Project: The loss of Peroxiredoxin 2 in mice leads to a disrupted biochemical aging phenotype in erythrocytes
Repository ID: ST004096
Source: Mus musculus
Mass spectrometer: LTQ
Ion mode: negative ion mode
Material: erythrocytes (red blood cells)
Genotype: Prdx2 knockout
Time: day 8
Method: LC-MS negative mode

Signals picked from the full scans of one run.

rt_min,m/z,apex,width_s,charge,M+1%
5.09,463.5,2.9e3,2,-,-
5.09,336.6,2.2e3,4,-,-
5.09,766.9,2.0e3,2,-,-
5.09,811.1,2.0e3,3,-,-
5.09,469.4,1.9e3,4,-,-
5.09,457.6,1.6e3,6,-,-
5.10,274.0,1.3e4,2,-,-
5.10,270.4,7.6e3,5,-,-
5.10,139.2,5.3e3,14,-,-
5.10,494.3,2.9e3,4,-,-
5.10,296.3,2.8e3,5,-,-
5.10,463.1,2.8e3,3,-,-
5.10,834.0,2.5e3,3,-,-
5.10,491.2,2.4e3,3,-,-
5.10,499.4,2.0e3,4,-,-
5.10,754.3,1.7e3,3,-,-
5.10,459.3,1.5e3,4,-,-
5.10,466.9,1.5e3,3,-,-
5.10,677.4,1.3e3,5,-,-
5.10,877.1,1.3e3,3,-,-
5.10,206.4,1.2e4,2,-,-
5.10,275.0,5.2e3,4,-,-
5.10,328.5,4.8e3,10,-,-
5.10,238.3,4.2e3,2,-,-
5.10,114.2,4.1e3,16,-,-
5.10,379.8,3.6e3,2,-,-
5.10,402.2,3.2e3,9,-,-
5.10,464.5,2.6e3,3,-,-
5.10,429.2,2.4e3,8,-,-
5.10,324.2,1.9e3,4,-,-
5.10,858.0,1.6e3,3,-,-
5.10,581.8,1.3e3,5,-,-
5.10,704.5,1.3e3,2,-,-
5.11,337.3,6.9e3,3,-,-
5.11,418.3,6.7e3,6,-,-
5.11,728.2,4.8e3,3,1,73
5.11,309.2,4.5e3,3,-,-
5.11,442.1,2.5e3,9,-,-
5.11,477.6,1.6e3,3,-,-
5.11,628.6,1.6e3,6,-,-
